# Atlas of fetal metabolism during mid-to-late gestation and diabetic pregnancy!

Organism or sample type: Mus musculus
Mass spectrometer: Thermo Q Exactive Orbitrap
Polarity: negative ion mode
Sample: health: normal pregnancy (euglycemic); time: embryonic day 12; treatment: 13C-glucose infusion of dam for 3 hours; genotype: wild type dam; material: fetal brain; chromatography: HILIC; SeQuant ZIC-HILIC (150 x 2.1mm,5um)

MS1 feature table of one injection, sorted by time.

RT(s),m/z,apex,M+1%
395,206.0081,1.7e4,-
398,330.9173,1.9e5,26
398,94.9234,1.9e5,-
398,312.9069,1.5e5,25
398,139.9828,1.2e5,-
398,130.9555,1.0e5,-
398,304.0144,9.6e4,-
398,196.0634,7.4e4,-
398,214.9949,6.7e4,-
398,306.0114,6.3e4,-
398,99.0070,6.3e4,-
398,329.9208,5.7e4,-
398,150.8848,5.5e4,-
398,152.8819,5.2e4,-
398,311.9104,4.4e4,-
398,273.0999,4.3e4,-
398,132.9526,4.0e4,-
398,358.1241,3.6e4,-
398,294.9920,3.3e4,-
398,248.0397,3.1e4,-
398,363.9698,3.0e4,-
398,361.9727,2.8e4,-
398,269.0134,2.7e4,-
398,417.1778,2.6e4,-
398,305.0434,2.6e4,-
398,383.0446,2.5e4,-
398,218.0415,2.4e4,-
398,160.0234,2.2e4,-
398,189.0026,2.0e4,-
398,216.0861,2.0e4,-
401,254.8807,2.1e5,-
401,252.8828,2.0e5,-
401,209.9326,1.7e5,-
401,572.0771,1.4e5,28
401,133.0505,1.2e5,-
401,325.0930,8.8e4,-
401,326.0632,8.2e4,-
401,364.9831,7.3e4,-
401,170.8317,7.0e4,-
401,346.0059,6.1e4,-
401,211.9298,6.0e4,-
401,390.9796,5.9e4,-
401,96.9426,5.3e4,-
401,134.8633,4.5e4,-
401,180.9895,4.2e4,-
401,301.9880,4.2e4,-
401,168.8346,4.1e4,-
401,317.1073,4.0e4,-
401,172.8283,4.0e4,-
401,226.0112,3.3e4,-
401,332.8578,3.0e4,-
401,330.8597,2.5e4,-
401,268.9003,2.4e4,-
401,227.1022,2.3e4,-
401,259.0579,2.1e4,-
401,289.9074,2.1e4,-
401,255.8802,2.0e4,-
401,253.8823,1.9e4,-
401,190.0343,1.8e4,-
404,308.0974,2.0e5,16
404,288.9077,1.4e5,-
404,223.0671,1.2e5,-
404,299.9912,1.1e5,-
404,290.0868,9.0e4,-
404,176.0549,8.1e4,-
404,260.9967,7.6e4,-
404,179.0180,7.6e4,-
404,262.9946,7.5e4,-
404,232.9233,6.4e4,-
404,225.0639,5.2e4,-
404,418.1104,4.8e4,-
404,212.9268,3.8e4,-
404,453.1197,3.5e4,-
404,220.0568,3.4e4,-
404,187.0902,3.3e4,-
404,285.5350,3.1e4,-
404,328.0597,3.1e4,-
404,285.0442,2.9e4,-
404,423.9829,2.5e4,-
404,185.0107,2.5e4,-
404,406.9004,2.1e4,-
404,184.9678,2.0e4,-
404,72.9915,1.8e4,-
408,134.8930,2.2e5,-
408,170.9953,1.9e5,-
408,176.0080,1.4e5,-
408,288.1188,1.3e5,17
408,201.8005,1.3e5,-
408,228.9921,1.2e5,-
408,189.0865,9.5e4,-
408,136.8899,8.1e4,-
408,193.0118,7.4e4,-
408,257.8179,6.7e4,-
408,193.8140,6.6e4,-
408,253.0083,6.3e4,-
408,255.8209,6.2e4,-
408,195.0225,5.6e4,-
408,287.9102,5.1e4,-
408,178.0050,5.1e4,-
408,339.0723,4.6e4,-
408,216.0288,4.4e4,-
408,224.0114,4.3e4,-
408,228.0265,4.1e4,-
408,247.0392,4.0e4,-
408,216.0496,3.8e4,-
408,263.0871,3.6e4,-
408,177.8433,3.6e4,-
408,321.0477,3.3e4,-
408,336.8968,3.1e4,-
408,311.1070,2.5e4,-
408,174.0757,2.0e4,-
408,139.0054,1.9e4,-
408,206.0292,1.7e4,-
411,369.0145,1.9e5,-
411,292.0150,1.5e5,-
411,331.0702,1.3e5,27
411,395.0105,1.2e5,-
411,391.1076,1.0e5,-
411,195.0398,8.1e4,-
411,195.0588,7.9e4,-
411,235.9521,6.6e4,-
411,183.0298,6.6e4,-
411,195.0568,6.3e4,-
411,194.9787,6.3e4,-
411,385.1139,5.7e4,-
411,256.0484,5.7e4,-
411,387.0763,4.8e4,-
411,177.0389,4.7e4,-
411,375.1127,4.3e4,-
411,74.0231,3.7e4,-
411,72.0075,3.7e4,-
411,182.9734,3.4e4,-
411,320.9997,3.4e4,-
411,274.1761,3.2e4,-
411,249.0558,3.1e4,-
411,376.0644,2.9e4,-
411,364.8872,2.5e4,-
411,247.0478,2.4e4,-
411,202.0819,1.9e4,-
414,181.9644,2.1e5,-
414,381.0704,1.8e5,-
414,377.0002,1.6e5,-
414,435.1333,1.2e5,-
414,399.0928,8.2e4,-
414,375.9481,5.7e4,-
414,201.0696,5.6e4,-
414,116.9268,5.3e4,-
414,376.0040,4.3e4,-
414,208.9844,3.5e4,-
414,227.9983,2.9e4,-
414,322.0937,2.6e4,-
418,123.9679,2.2e5,-
418,282.0500,1.6e5,-
418,239.0759,1.2e5,-
418,306.0849,1.0e5,-
418,286.9766,6.7e4,-
418,302.0715,6.6e4,-
418,396.0164,6.6e4,-
418,272.9986,6.4e4,-
418,299.9675,5.6e4,-
418,585.1211,5.4e4,-
418,298.9703,5.1e4,-
418,229.0816,4.7e4,-
418,443.1193,4.5e4,-
418,143.0333,4.0e4,-
421,190.0307,1.9e5,-
421,521.0308,1.6e5,-
421,198.0061,1.1e5,-
421,159.0646,8.8e4,-
421,155.0081,8.2e4,-
421,222.0606,3.7e4,-
421,334.0798,3.4e4,-
421,343.0495,2.7e4,-
421,217.0704,1.7e4,-
424,182.9874,1.1e5,-
424,936.5980,6.4e4,-
424,881.1633,4.7e4,-
424,292.0710,3.6e4,-
424,96.9832,2.4e4,-
427,999.1062,1.5e5,-
427,249.1267,1.4e5,-
427,90.0448,8.6e4,-
427,126.0388,7.7e4,-
427,81.9513,6.4e4,-
427,152.9942,6.2e4,-
427,812.5834,5.4e4,-
427,197.9739,5.2e4,-
427,149.9850,5.1e4,-
427,126.9983,4.6e4,-
427,289.0005,3.8e4,-
427,184.9318,3.8e4,-
427,170.9805,2.8e4,-
427,220.1456,2.6e4,-
430,631.1373,1.5e5,-
430,167.9956,1.1e5,-
430,231.0973,9.4e4,-
430,125.9639,9.4e4,-
430,182.8964,9.1e4,-
430,168.0415,7.8e4,-
430,321.1038,6.0e4,-
